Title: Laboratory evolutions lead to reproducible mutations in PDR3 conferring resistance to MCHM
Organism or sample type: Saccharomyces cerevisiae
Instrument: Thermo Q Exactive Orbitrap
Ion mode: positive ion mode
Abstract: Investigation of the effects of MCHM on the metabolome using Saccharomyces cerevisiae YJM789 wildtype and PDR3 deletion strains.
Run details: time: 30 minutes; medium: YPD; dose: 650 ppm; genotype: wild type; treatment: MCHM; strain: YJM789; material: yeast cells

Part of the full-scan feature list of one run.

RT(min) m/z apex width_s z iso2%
1.01 191.176 4.3e5 6 - -
1.01 491.305 3.6e5 3 - -
1.01 462.196 3.2e5 7 - -
1.01 141.984 2.3e5 14 - -
1.01 181.095 2.2e5 8 - -
1.01 388.254 2.1e5 25 - -
1.01 199.087 1.9e5 5 - -
1.01 58.791 1.2e5 5 - -
1.03 236.163 6.6e5 5 - -
1.03 221.186 6.1e5 6 - -
1.03 174.113 4.4e5 6 - -
1.03 243.098 2.6e5 6 - -
1.03 315.106 2.4e5 4 - -
1.03 273.192 1.7e5 5 - -
1.03 388.394 1.1e5 53 - -
1.04 191.150 1.1e6 4 - -
1.04 346.234 8.0e5 4 - -
1.04 74.072 6.5e5 8 - -
1.04 226.012 5.9e5 22 - -
1.04 91.054 2.7e5 6 - -
1.04 112.520 2.3e5 7 - -
1.04 258.145 2.2e5 5 - -
1.04 428.178 1.8e5 3 - -
1.04 526.432 1.8e5 49 - -
1.04 82.946 1.4e5 18 - -
1.04 383.277 1.3e5 15 - -
1.04 303.171 1.1e5 6 - -
1.05 406.172 2.8e6 3 1 -
1.05 291.070 2.0e6 4 - -
1.05 245.077 1.1e6 6 - -
1.05 455.214 6.6e5 7 1 -
1.05 318.300 5.8e5 4 - -
1.05 228.008 3.0e5 26 - -
1.05 477.195 3.0e5 4 - -
1.05 730.537 2.8e5 7 - -
1.05 133.033 2.8e5 11 - -
1.05 307.044 2.5e5 4 - -
1.05 319.259 2.1e5 4 - -
1.05 73.089 1.4e5 6 - -
1.07 202.180 2.2e6 9 1 -
1.07 93.071 1.5e6 5 - -
1.07 179.118 1.4e6 5 - -
1.07 182.081 1.4e6 5 - -
1.07 103.055 1.3e6 5 - -
1.07 144.081 1.1e6 5 - -
1.07 299.160 1.0e6 4 - -
1.07 90.507 8.8e5 8 - -
1.07 162.092 8.7e5 4 - -
1.07 91.055 7.7e5 3 - -
1.07 118.095 6.8e5 9 - -
1.07 86.097 6.7e5 4 - -
1.07 139.089 6.5e5 5 - -
1.07 77.039 6.0e5 4 - -
1.07 255.170 3.7e5 8 - -
1.07 133.530 3.5e5 13 - -
1.07 743.233 3.4e5 7 - -
1.07 181.015 3.1e5 18 - -
1.07 411.260 2.9e5 3 - -
1.07 279.192 2.8e5 3 - -
1.07 192.033 2.4e5 3 - -
1.07 176.140 2.3e5 5 - -
1.08 132.531 2.4e6 13 - -
1.08 176.128 8.0e5 5 - -
1.08 57.046 7.3e5 7 - -
1.08 492.246 5.5e5 3 - -
1.08 209.059 4.9e5 6 - -
1.08 120.026 4.4e5 10 - -
1.08 552.296 2.7e5 6 - -
1.08 404.256 2.5e5 6 - -
1.08 329.182 2.3e5 4 - -
1.08 99.513 2.0e5 10 - -
1.08 248.174 2.0e5 6 - -
1.08 329.146 2.0e5 9 - -
1.08 157.097 1.8e5 18 - -
1.08 65.014 1.7e5 22 - -
1.08 213.983 1.7e5 16 - -
1.08 172.976 1.6e5 10 - -
1.08 74.024 1.5e5 29 - -
1.09 355.161 1.5e6 5 1 -
1.09 70.066 1.4e6 5 - -
1.09 100.012 9.6e5 12 - -
1.09 176.067 7.2e5 3 - -
1.09 91.006 6.9e5 15 - -
1.09 237.087 6.7e5 4 - -
1.09 216.981 4.9e5 14 - -
1.09 132.033 4.6e5 5 - -
1.09 80.949 4.3e5 6 - -
1.09 328.150 3.8e5 6 - -
1.09 91.505 3.4e5 9 - -
1.09 215.984 3.4e5 7 - -
1.09 207.018 2.6e5 7 - -
1.09 174.957 2.6e5 8 - -
1.09 263.088 2.6e5 5 - -
1.09 140.082 2.6e5 16 - -
1.09 131.095 2.0e5 3 - -
1.09 217.980 2.0e5 6 - -
1.09 218.979 2.0e5 12 - -
1.09 175.955 1.9e5 16 - -
1.11 254.077 2.1e6 5 1 -
1.11 132.035 6.6e5 14 - -
1.11 139.988 6.3e5 17 - -
1.11 319.114 5.4e5 4 - -
1.11 550.251 4.9e5 3 - -
1.11 454.230 4.3e5 5 - -
1.11 375.188 4.1e5 3 - -
1.11 184.083 3.9e5 3 - -
1.11 330.130 3.4e5 3 - -
1.11 414.198 3.3e5 3 - -
1.11 62.038 3.1e5 24 - -
1.11 133.061 2.9e5 4 - -
1.11 457.350 2.1e5 49 - -
1.11 532.291 2.1e5 16 - -
1.11 227.176 2.0e5 7 - -
1.11 132.066 1.8e5 18 - -
1.11 228.958 1.6e5 6 - -
1.11 288.119 1.5e5 9 - -
1.11 409.372 1.4e5 10 - -
1.11 151.123 1.4e5 11 - -
1.11 415.182 1.3e5 6 - -
1.12 377.145 1.9e6 4 1 -
1.12 184.986 1.5e6 24 - -
1.12 230.114 6.8e5 3 - -
1.12 186.981 6.7e5 20 - -
1.12 399.127 3.0e5 3 - -
1.12 223.989 3.0e5 14 - -
1.12 343.161 2.6e5 12 - -
1.12 273.145 2.5e5 3 - -
1.12 259.129 2.4e5 5 - -
1.12 199.108 2.2e5 6 - -
1.12 305.080 1.8e5 10 - -
1.12 350.290 1.8e5 12 - -
1.12 300.290 1.6e5 15 - -
1.12 579.386 1.4e5 13 - -
1.12 212.149 1.4e5 10 - -
1.12 420.259 1.3e5 14 - -
1.12 393.210 1.2e5 13 - -
1.12 574.431 1.2e5 7 - -
1.12 412.182 1.1e5 5 - -
1.13 298.115 9.7e5 3 - -
1.13 152.057 5.1e5 5 - -
1.13 125.071 4.4e5 4 - -
1.13 356.145 3.2e5 4 - -
1.13 117.103 1.6e5 12 - -
1.13 415.212 1.4e5 14 - -
1.13 392.374 1.4e5 8 - -
1.13 160.133 1.4e5 15 - -
1.13 158.191 1.3e5 14 - -
1.13 131.163 1.1e5 10 - -
1.13 375.346 1.1e5 8 - -
1.13 329.157 1.0e5 6 - -
1.15 279.171 1.6e6 6 1 -
1.15 230.077 6.8e5 4 - -
1.15 212.103 3.9e5 7 - -
1.15 262.098 3.6e5 4 - -
1.15 393.223 2.1e5 4 - -
1.15 312.230 1.9e5 12 - -
1.15 525.304 1.5e5 16 - -
1.15 272.259 1.3e5 9 - -
1.15 201.087 1.3e5 11 - -
1.16 149.071 2.6e6 3 - -
1.16 150.078 2.0e6 4 - -
1.16 202.083 5.4e5 5 - -
1.16 469.205 5.0e5 6 - -
1.16 323.091 4.0e5 7 - -
1.16 414.162 3.8e5 3 - -
1.16 436.144 3.0e5 3 - -
1.16 138.078 3.0e5 9 - -
1.16 426.198 2.4e5 3 - -
1.16 491.186 2.3e5 6 - -
1.16 286.311 2.1e5 12 - -
1.16 432.238 2.1e5 13 - -
1.16 185.056 2.0e5 5 - -
1.16 314.135 2.0e5 3 - -
1.16 108.045 2.0e5 3 - -
1.16 241.082 1.9e5 3 - -
1.16 561.231 1.9e5 4 - -
1.16 130.066 1.8e5 10 - -
1.16 344.316 1.7e5 13 - -
1.16 205.082 1.5e5 3 - -
1.16 401.267 1.4e5 10 - -
1.16 156.991 1.3e5 13 - -
1.16 157.076 1.2e5 6 - -
1.16 437.193 1.2e5 8 - -
1.16 156.077 1.1e5 12 - -
1.16 146.060 1.1e5 5 - -
1.16 140.986 1.1e5 10 - -
1.16 103.070 1.1e5 7 - -
1.17 175.087 2.8e6 8 1 -
1.17 264.108 1.9e6 4 - -
1.17 285.083 9.4e5 3 - -
1.17 196.097 7.6e5 4 - -
1.17 277.086 7.0e5 5 - -
1.17 280.091 5.2e5 4 - -
1.17 248.088 4.0e5 4 - -
1.17 527.246 3.6e5 5 - -
1.17 336.067 3.6e5 6 - -
1.17 372.347 2.4e5 14 - -
1.17 344.254 2.2e5 6 - -
1.17 289.162 1.9e5 11 - -
1.17 226.071 1.8e5 4 - -
1.17 158.060 1.8e5 6 - -
1.17 132.045 1.5e5 6 - -
1.17 176.071 1.4e5 10 - -
1.17 116.082 9.9e4 8 - -
1.19 314.085 1.8e6 6 1 -
1.19 244.093 1.5e6 7 - -
1.19 256.082 6.0e5 5 - -
1.19 359.156 5.3e5 3 - -
1.19 276.119 5.1e5 4 - -
1.19 238.071 3.9e5 6 - -
1.19 302.150 3.5e5 4 - -
1.19 501.219 2.2e5 3 - -
1.19 227.066 1.6e5 5 - -
1.19 284.207 1.5e5 10 - -
1.19 150.128 1.2e5 14 - -
1.19 182.191 1.1e5 12 - -
1.19 358.368 1.0e5 9 - -
1.20 265.155 1.6e6 3 - -
1.20 231.145 1.0e6 4 - -
1.20 148.061 3.3e5 30 - -
1.20 316.114 3.1e5 4 - -
1.21 204.087 5.3e5 7 - -
1.21 346.234 4.3e5 6 - -
1.21 222.098 2.8e5 6 - -
1.21 445.193 2.4e5 4 - -
1.23 384.115 2.8e6 3 - -
1.23 217.155 2.3e6 3 - -
1.23 252.073 3.2e5 3 - -
1.23 201.984 3.0e5 8 - -
1.23 110.522 2.8e5 18 - -
1.23 478.191 2.0e5 3 - -
1.23 302.306 1.9e5 14 - -
1.23 269.186 1.9e5 8 - -
1.23 522.356 1.6e5 3 - -
1.23 156.113 1.4e5 3 - -
1.23 330.166 1.1e5 4 - -
1.23 314.342 1.0e5 7 - -
1.23 113.108 9.7e4 6 - -
1.24 103.132 1.6e6 15 - -
1.24 185.984 1.4e6 22 - -
1.24 456.209 6.4e5 4 - -
1.24 340.261 5.5e5 13 - -
1.24 583.309 4.0e5 3 - -
1.24 90.977 3.3e5 13 - -
1.24 654.346 2.2e5 4 - -
1.24 106.951 1.9e5 12 - -
1.24 129.066 1.7e5 14 - -
1.24 203.103 1.6e5 6 - -
1.24 108.081 1.6e5 13 - -
1.24 328.321 1.6e5 14 - -
1.24 277.105 1.4e5 9 - -
1.24 315.130 1.4e5 5 - -
1.24 233.079 1.2e5 6 - -
1.24 365.157 1.1e5 10 - -
1.25 216.098 8.3e5 4 - -
1.25 252.109 5.9e5 4 - -
1.25 494.324 3.9e5 6 - -
1.25 199.072 3.2e5 3 - -
1.25 127.123 2.3e5 14 - -
1.25 111.092 1.5e5 8 - -
1.25 141.139 1.5e5 14 - -
1.25 171.092 1.3e5 4 - -
1.25 116.144 1.3e5 11 - -
1.25 321.131 1.2e5 6 - -
1.25 100.087 1.1e5 9 - -
1.27 118.066 2.6e6 6 1 -
1.27 182.082 1.3e6 10 - -
1.27 93.071 1.2e6 6 - -
1.27 179.118 9.0e5 6 - -
1.27 91.055 5.7e5 6 - -
1.27 74.072 5.4e5 6 - -
1.27 191.150 4.3e5 6 - -
1.27 77.039 4.3e5 6 - -
1.27 145.108 3.1e5 16 - -
1.27 286.176 1.9e5 10 - -
1.27 330.337 1.7e5 13 - -
1.27 224.012 1.7e5 10 - -
1.27 112.051 1.6e5 12 - -
1.27 181.038 1.4e5 5 - -
1.27 189.980 1.3e5 10 - -
1.27 275.258 1.3e5 13 - -
1.27 102.103 1.2e5 13 - -
1.27 243.134 1.2e5 7 - -
1.28 274.103 2.3e6 4 - -
1.28 100.113 1.5e6 10 - -
1.28 118.123 1.3e6 13 - -
1.28 302.099 1.1e6 3 - -
1.28 178.123 5.9e5 13 - -
1.28 552.296 4.5e5 6 1 -
1.28 264.113 3.5e5 6 - -
1.28 296.086 2.9e5 3 - -
1.28 456.368 2.6e5 6 - -
1.28 227.010 2.6e5 19 - -
1.28 357.240 2.2e5 26 - -
1.28 404.256 2.1e5 5 - -
1.28 117.139 1.9e5 14 - -
1.28 400.182 1.8e5 6 - -
1.28 123.092 1.5e5 10 - -
1.28 318.280 1.2e5 12 - -
1.28 85.068 1.2e5 6 - -
1.28 109.076 1.1e5 5 - -
1.28 86.061 1.1e5 12 - -
1.29 84.058 9.6e5 20 - -
1.29 255.171 6.8e5 6 - -
1.29 167.155 5.5e5 19 - -
1.29 344.182 3.7e5 3 - -
1.29 57.046 3.5e5 8 - -
1.29 414.199 3.3e5 3 - -
1.29 113.091 2.5e5 26 - -
1.29 345.141 2.0e5 3 - -
1.29 55.019 1.2e5 4 - -
1.31 70.066 1.9e6 6 - -
1.31 171.186 1.5e6 9 1 -
1.31 182.985 1.2e6 14 - -
1.31 259.006 9.9e5 4 - -
1.31 492.207 9.7e5 3 1 -
1.31 131.095 3.0e5 4 - -
1.31 318.300 3.0e5 4 - -
1.31 115.076 2.8e5 19 - -
1.31 289.155 2.6e5 5 - -
1.31 161.023 1.6e5 9 - -
1.31 114.074 1.4e5 7 - -
1.31 453.167 1.1e5 9 - -
1.32 145.076 1.3e6 4 - -
1.32 241.155 6.3e5 6 - -
1.32 229.093 6.1e5 4 - -
1.32 262.098 4.9e5 4 - -
1.32 262.038 4.9e5 6 - -
1.32 237.124 4.9e5 4 - -
1.32 176.128 4.7e5 5 - -
1.32 194.118 4.7e5 9 - -
1.32 391.195 4.6e5 3 - -
1.32 247.111 3.9e5 3 - -
1.32 525.267 3.4e5 3 - -
1.32 160.525 3.4e5 10 - -
1.32 154.087 2.6e5 5 - -
1.32 169.170 2.6e5 9 - -
1.32 369.213 2.4e5 5 - -
1.32 144.138 2.3e5 14 - -
1.32 225.124 1.8e5 11 - -
1.32 124.087 1.8e5 14 - -
1.32 210.113 1.4e5 10 - -
1.32 189.087 1.2e5 4 - -
1.33 371.156 2.8e6 4 1 -
1.33 393.138 8.2e5 4 - -
1.33 127.098 7.1e5 11 - -
1.33 67.026 5.9e5 3 - -
1.33 169.097 4.5e5 5 - -
1.33 160.026 4.4e5 7 - -
1.33 272.160 2.8e5 5 - -
1.33 123.056 2.3e5 17 - -
1.33 146.093 1.5e5 14 - -
1.33 157.989 1.4e5 12 - -
1.35 307.033 2.2e6 4 - -
1.35 302.172 1.7e6 3 - -
1.35 130.050 1.4e6 24 - -
1.35 504.213 9.1e5 2 - -
1.35 324.153 7.9e5 2 - -
1.35 113.518 6.4e5 7 - -
1.35 385.183 6.3e5 4 - -
1.35 395.203 5.3e5 3 - -
1.35 89.507 4.8e5 20 - -
1.35 159.025 4.6e5 8 - -
1.35 98.513 3.7e5 8 - -
1.35 267.145 2.9e5 4 - -
1.35 548.403 2.1e5 18 - -
1.36 59.074 2.4e6 2 - -
1.36 279.170 2.0e6 3 - -
1.36 289.140 1.2e6 3 - -
1.36 243.109 1.0e6 3 - -
1.36 381.187 9.7e5 3 - -
1.36 198.097 6.6e5 6 - -
1.36 140.011 4.9e5 10 - -
1.36 110.522 4.3e5 6 - -
1.36 154.990 4.1e5 10 - -
1.36 109.023 3.7e5 18 - -
1.36 180.539 3.5e5 10 - -
1.36 114.517 3.1e5 11 - -
1.36 134.045 2.8e5 26 - -
1.36 428.178 2.1e5 3 - -
1.36 57.022 1.6e5 5 - -
1.37 98.985 5.4e5 14 - -
1.37 743.229 3.8e5 7 - -
1.37 185.989 3.2e5 3 - -
1.37 344.254 3.1e5 4 - -
1.39 273.121 3.1e6 4 - -
1.39 319.060 2.5e6 3 - -
1.39 236.163 1.9e6 3 - -
1.39 219.207 1.1e6 2 - -
1.39 244.177 8.8e5 6 - -
1.39 274.140 7.2e5 5 - -
1.39 90.056 2.9e5 22 - -
1.39 84.045 2.2e5 5 - -
1.39 102.056 1.6e5 14 - -
1.40 229.166 2.7e6 5 - -
1.40 332.218 1.7e6 2 - -
1.40 306.081 1.4e6 4 - -
1.40 638.315 1.1e6 3 - -
1.40 177.135 9.1e5 6 - -
1.40 329.182 8.7e5 3 - -
